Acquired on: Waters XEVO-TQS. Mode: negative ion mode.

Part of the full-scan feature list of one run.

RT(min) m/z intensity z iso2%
12.18 201.075 7.8e5 - -
12.23 196.786 1.4e6 - -
12.23 154.854 1.3e6 - -
12.27 140.834 2.5e6 - -
12.27 59.335 2.4e6 - -
12.31 201.011 1.2e6 - -
12.31 154.470 7.9e5 - -
12.31 232.699 6.5e5 - -
12.31 203.124 4.5e5 - -
12.36 304.844 7.7e5 - -
12.36 82.895 7.6e5 - -
12.36 198.643 5.0e5 - -
12.40 172.779 3.0e6 - -
12.40 117.339 2.1e6 - -
12.40 119.131 1.5e6 - -
12.40 155.174 1.4e6 - -
12.40 154.598 1.1e6 - -
12.40 173.996 9.1e5 - -
12.40 65.802 7.6e5 - -
12.40 197.298 7.2e5 - -
12.40 141.346 5.9e5 - -
12.40 304.460 5.7e5 - -
12.40 164.713 5.5e5 - -
12.40 164.585 5.2e5 - -
12.40 58.439 3.6e5 - -
12.45 141.090 2.7e6 - -
12.45 95.059 2.4e6 - -
12.45 94.483 1.4e6 - -
12.45 245.119 8.8e5 - -
12.45 233.212 8.1e5 - -
12.45 164.649 5.4e5 - -
12.49 166.826 1.9e6 - -
12.49 232.956 1.2e6 - -
12.49 118.747 7.4e5 - -
12.49 164.969 7.0e5 - -
12.49 292.874 5.7e5 - -
12.49 220.792 5.6e5 - -
12.49 97.108 5.4e5 - -
12.49 196.850 5.3e5 - -
12.53 154.662 1.7e6 - -
12.53 221.177 7.9e5 - -
12.53 61.960 6.2e5 - -
12.53 98.965 4.6e5 - -
12.53 59.591 4.1e5 - -
12.58 116.634 2.8e6 - -
12.58 141.282 9.8e5 - -
12.58 167.338 8.0e5 - -
12.62 173.100 2.5e6 - -
12.62 172.971 2.4e6 - -
12.62 194.545 1.1e6 - -
12.62 232.571 7.0e5 - -
12.67 172.843 2.8e6 - -
12.67 174.700 1.5e6 - -
12.67 122.204 1.3e6 - -
12.67 123.101 7.8e5 - -
12.71 117.083 2.5e6 - -
12.71 174.764 1.1e6 - -
12.71 175.148 1.1e6 - -
12.71 232.828 9.8e5 - -
12.71 197.170 6.2e5 - -
12.71 220.920 4.8e5 - -
12.71 73.164 4.6e5 - -
12.71 133.920 3.9e5 - -
12.71 157.031 3.8e5 - -
12.75 156.775 9.8e5 - -
12.75 551.091 4.6e5 - -
12.75 62.152 4.3e5 - -
12.80 173.292 1.7e6 - -
12.80 117.275 1.6e6 - -
12.80 168.106 1.1e6 - -
12.80 216.503 9.8e5 - -
12.80 293.066 8.6e5 - -
12.80 167.466 7.0e5 - -
12.80 117.403 6.6e5 - -
12.80 386.588 5.7e5 - -
12.84 173.036 2.6e6 - -
12.84 166.506 1.4e6 - -
12.84 216.695 1.2e6 - -
12.84 336.723 9.7e5 - -
12.84 194.097 5.1e5 - -
12.89 172.907 2.3e6 - -
12.89 172.715 2.0e6 - -
12.89 194.674 1.5e6 - -
12.89 140.514 1.0e6 - -
12.89 94.419 1.0e6 - -
12.89 179.053 6.8e5 - -
12.89 266.692 4.1e5 - -
12.93 116.763 2.9e6 - -
12.93 116.699 2.1e6 - -
12.93 172.459 1.7e6 - -
12.93 197.106 1.2e6 - -
12.93 191.089 5.9e5 - -
12.93 149.157 5.1e5 - -
12.93 224.890 4.2e5 - -
12.93 202.804 3.5e5 - -
12.97 167.018 1.4e6 - -
12.97 196.978 1.1e6 - -
12.97 176.813 7.2e5 - -
12.97 65.866 5.1e5 - -
12.97 197.298 4.9e5 - -
13.02 94.867 2.4e6 - -
13.02 140.834 1.7e6 - -
13.02 174.572 9.9e5 - -
13.02 174.828 8.9e5 - -
13.02 174.892 8.7e5 - -
13.02 217.336 8.2e5 - -
13.02 58.439 6.4e5 - -
13.02 304.652 5.7e5 - -
13.02 114.650 3.4e5 - -
13.06 173.228 2.2e6 - -
13.06 119.003 2.1e6 - -
13.06 173.292 1.8e6 - -
13.06 194.802 1.7e6 - -
13.06 216.759 1.6e6 - -
13.06 66.122 1.4e6 - -
13.06 194.609 1.3e6 - -
13.06 154.854 1.3e6 - -
13.06 118.811 1.1e6 - -
13.06 82.639 1.0e6 - -
13.06 118.939 8.9e5 - -
13.06 304.908 6.6e5 - -
13.06 121.884 5.7e5 - -
13.11 140.642 1.5e6 - -
13.11 141.218 1.3e6 - -
13.11 201.075 9.1e5 - -
13.11 166.442 7.3e5 - -
13.11 154.598 6.2e5 - -
13.15 232.892 7.9e5 - -
13.19 216.823 2.1e6 - -
13.19 166.954 1.5e6 - -
13.19 202.996 8.4e5 - -
13.19 232.571 7.5e5 - -
13.19 156.839 7.3e5 - -
13.19 255.425 6.6e5 - -
13.19 233.020 5.6e5 - -
13.19 195.506 3.9e5 - -
13.24 94.995 2.2e6 - -
13.24 94.931 1.9e6 - -
13.24 155.110 1.8e6 - -
13.24 116.442 1.4e6 - -
13.24 194.674 1.3e6 - -
13.24 194.417 8.3e5 - -
13.24 133.152 7.6e5 - -
13.24 220.856 4.9e5 - -
13.24 155.943 4.6e5 - -
13.28 157.159 8.8e5 - -
13.28 216.631 8.0e5 - -
13.28 200.755 7.8e5 - -
13.28 164.713 5.2e5 - -
13.28 221.113 5.0e5 - -
13.28 254.657 4.7e5 - -
13.32 172.587 3.3e6 - -
13.32 167.274 1.8e6 - -
13.32 172.459 1.2e6 - -
13.32 175.020 9.5e5 - -
13.32 267.204 5.9e5 - -
13.32 61.640 3.5e5 - -
13.32 304.780 2.8e5 - -
13.37 116.955 3.0e6 - -
13.37 173.100 2.2e6 - -
13.37 94.547 1.7e6 - -
13.37 154.982 1.1e6 - -
13.37 196.786 9.4e5 - -
13.37 337.107 7.7e5 - -
13.37 156.967 7.3e5 - -
13.37 117.403 5.2e5 - -
13.41 233.084 1.6e6 - -
13.41 195.058 9.8e5 - -
13.41 157.095 8.7e5 - -
13.41 336.723 6.6e5 - -
13.41 293.002 6.4e5 - -
13.41 156.903 5.4e5 - -
13.46 166.634 1.6e6 - -
13.46 173.356 1.3e6 - -
13.46 216.503 1.2e6 - -
13.46 274.822 8.5e5 - -
13.46 304.844 7.5e5 - -
13.46 158.759 5.2e5 - -
13.46 118.619 4.6e5 - -
13.50 116.763 2.6e6 - -
13.50 116.891 2.6e6 - -
13.50 117.019 2.5e6 - -
13.50 117.147 1.8e6 - -
13.50 232.699 1.6e6 - -
13.50 195.186 1.4e6 - -
13.50 140.898 1.4e6 - -
13.50 225.018 1.2e6 - -
13.50 96.852 1.0e6 - -
13.50 164.841 9.9e5 - -
13.50 217.336 9.8e5 - -
13.50 233.148 7.7e5 - -
13.50 191.345 6.2e5 - -
13.50 255.105 5.4e5 - -
13.54 117.211 2.5e6 - -
13.54 155.046 1.7e6 - -
13.54 217.144 1.7e6 - -
13.54 175.084 1.4e6 - -
13.54 167.082 1.4e6 - -
13.54 167.210 1.2e6 - -
13.54 141.346 8.0e5 - -
13.54 386.588 4.1e5 - -
13.59 116.570 2.2e6 - -
13.59 116.699 2.2e6 - -
13.59 94.547 1.9e6 - -
13.59 217.272 1.4e6 - -
13.59 185.199 8.3e5 - -
13.59 197.234 7.8e5 - -
13.59 155.238 6.8e5 - -
13.59 190.961 6.6e5 - -
13.63 155.174 1.2e6 - -
13.63 140.770 1.2e6 - -
13.63 232.571 1.2e6 - -
13.63 336.787 8.6e5 - -
13.63 117.339 7.3e5 - -
13.63 142.691 5.1e5 - -
13.63 66.122 5.0e5 - -
13.63 304.780 4.8e5 - -
13.68 172.587 2.5e6 - -
13.68 94.675 2.1e6 - -
13.68 216.695 1.9e6 - -
13.68 173.292 1.7e6 - -
13.68 65.866 1.2e6 - -
13.68 194.738 1.1e6 - -
13.68 195.250 1.0e6 - -
13.68 61.896 8.6e5 - -
13.68 94.419 7.5e5 - -
13.68 118.939 6.7e5 - -
13.68 137.057 6.5e5 - -
13.68 167.402 6.1e5 - -
13.72 167.146 1.5e6 - -
13.72 140.514 1.1e6 - -
13.72 65.737 1.0e6 - -
13.72 83.023 1.0e6 - -
13.72 336.915 8.9e5 - -
13.72 336.723 8.1e5 - -
13.72 336.595 7.5e5 - -
13.76 174.764 1.2e6 - -
13.76 179.117 8.4e5 - -
13.76 209.269 5.3e5 - -
13.76 244.927 4.8e5 - -
13.76 119.195 4.2e5 - -
13.81 173.100 3.4e6 - -
13.81 165.033 1.2e6 - -
13.81 174.700 8.7e5 - -
13.81 173.996 7.0e5 - -
13.81 61.704 4.5e5 - -
13.85 166.826 1.7e6 - -
13.85 195.122 1.1e6 - -
13.85 232.956 8.9e5 - -
13.85 200.691 8.7e5 - -
13.85 221.241 8.1e5 - -
13.85 305.164 7.5e5 - -
13.85 62.024 6.9e5 - -
13.85 154.470 6.9e5 - -
13.85 66.058 6.3e5 - -
13.90 217.079 2.2e6 - -
13.90 66.186 8.4e5 - -
13.90 114.906 6.7e5 - -
13.90 174.572 6.4e5 - -
13.90 96.980 5.9e5 - -
13.94 304.716 8.7e5 - -
13.94 58.439 7.8e5 - -
13.94 137.121 7.7e5 - -
13.94 132.832 7.5e5 - -
13.94 217.400 5.8e5 - -
13.94 191.153 5.2e5 - -
13.98 117.083 3.5e6 - -
13.98 173.036 2.7e6 - -
13.98 217.208 2.3e6 - -
13.98 117.147 1.9e6 - -
13.98 172.523 1.7e6 - -
13.98 195.186 1.1e6 - -
13.98 201.075 9.5e5 - -
13.98 118.875 8.8e5 - -
13.98 468.713 8.0e5 - -
13.98 173.420 6.2e5 - -
13.98 99.093 5.2e5 - -
13.98 156.839 5.1e5 - -
13.98 173.804 4.6e5 - -
13.98 379.291 3.9e5 - -
14.03 172.459 2.2e6 - -
14.03 283.143 9.4e5 - -
14.03 196.722 8.6e5 - -
14.03 239.165 7.5e5 - -
14.03 191.089 7.4e5 - -
14.07 166.890 2.0e6 - -
14.07 140.578 1.4e6 - -
14.07 190.832 7.4e5 - -
14.07 132.575 7.1e5 - -
14.12 200.947 1.3e6 - -
14.12 154.854 1.2e6 - -
14.12 197.170 8.7e5 - -
14.12 95.636 8.4e5 - -
14.12 201.267 7.6e5 - -
14.12 157.159 7.4e5 - -
14.12 266.884 7.3e5 - -
14.12 73.036 6.2e5 - -
14.12 118.555 6.2e5 - -
14.12 59.911 3.6e5 - -
14.12 118.043 2.8e5 - -
14.16 61.576 6.7e5 - -
14.16 233.084 6.5e5 - -
14.16 255.105 5.0e5 - -
14.16 202.932 4.2e5 - -
14.20 174.828 1.3e6 - -
14.20 154.534 1.1e6 - -
14.20 184.495 9.9e5 - -
14.20 201.139 7.7e5 - -
14.20 126.109 6.3e5 - -
14.20 123.101 5.4e5 - -
14.25 216.567 1.4e6 - -
14.25 117.339 9.3e5 - -
14.25 209.077 8.9e5 - -
14.25 200.819 7.4e5 - -
14.29 175.084 1.5e6 - -
14.29 141.026 1.5e6 - -
14.29 201.203 8.8e5 - -
14.29 209.013 6.5e5 - -
14.29 197.106 6.0e5 - -
14.29 167.914 5.7e5 - -
14.33 116.634 2.2e6 - -
14.33 194.802 1.7e6 - -
14.33 216.951 1.4e6 - -
14.33 141.282 1.1e6 - -
14.33 116.442 7.2e5 - -
14.33 94.419 5.6e5 - -
14.38 216.887 2.0e6 - -
14.38 217.336 8.2e5 - -
14.38 216.375 8.1e5 - -
14.42 155.174 1.4e6 - -
14.42 119.067 6.7e5 - -
14.42 292.874 6.5e5 - -
14.42 158.887 5.8e5 - -
14.42 96.916 5.6e5 - -
14.47 154.790 1.7e6 - -
14.47 154.662 1.2e6 - -
14.47 114.714 9.2e5 - -
14.47 164.905 4.5e5 - -
14.51 217.015 2.2e6 - -
14.51 156.775 5.7e5 - -
14.55 200.755 5.8e5 - -
14.60 96.788 6.6e5 - -
14.64 173.740 1.1e6 - -
14.64 173.996 9.8e5 - -
14.64 232.699 6.3e5 - -
14.64 157.223 5.4e5 - -
14.69 166.698 1.3e6 - -
14.69 173.612 1.2e6 - -
14.69 220.792 5.4e5 - -
14.73 167.082 2.3e6 - -
14.73 166.890 1.9e6 - -
14.73 174.956 1.6e6 - -
14.73 141.218 1.2e6 - -
14.73 221.177 9.0e5 - -
14.77 173.164 3.4e6 - -
14.77 166.826 1.5e6 - -
14.77 174.892 1.3e6 - -
14.77 216.631 1.3e6 - -
14.77 105.623 1.0e6 - -
14.77 208.437 6.3e5 - -
14.82 264.899 2.2e6 - -
14.82 265.027 1.7e6 - -
14.82 220.728 1.4e6 - -
14.82 227.002 1.1e6 - -
14.82 179.309 9.9e5 - -
14.82 233.020 8.9e5 - -
14.86 254.913 4.2e6 - -
14.86 255.169 3.9e6 - -
14.86 310.670 3.8e6 - -
14.86 254.849 3.7e6 - -
14.86 311.310 3.7e6 - -
14.86 310.605 2.6e6 - -
14.86 396.702 2.6e6 - -
14.86 311.502 2.6e6 - -
14.86 397.406 2.5e6 - -
14.86 255.425 2.0e6 - -
14.86 179.117 1.0e6 - -
14.86 352.790 8.0e5 - -
14.86 241.086 6.9e5 - -
14.91 338.579 4.1e6 - -
14.91 166.954 2.1e6 - -
14.91 320.784 2.0e6 - -
14.91 339.923 1.8e6 - -
14.91 167.146 1.6e6 - -
14.91 232.763 1.0e6 - -
14.91 174.828 5.8e5 - -
14.91 266.820 5.1e5 - -
14.95 166.762 1.5e6 - -
14.95 166.570 1.3e6 - -
14.95 178.669 1.0e6 - -
14.95 220.920 6.1e5 - -
14.99 172.907 4.0e6 - -
14.99 194.866 3.3e6 - -
14.99 172.651 2.4e6 - -
14.99 173.292 2.4e6 - -
14.99 197.042 2.3e6 - -
14.99 196.914 2.0e6 - -
14.99 166.506 1.9e6 - -
14.99 196.850 1.8e6 - -
14.99 194.802 1.7e6 - -
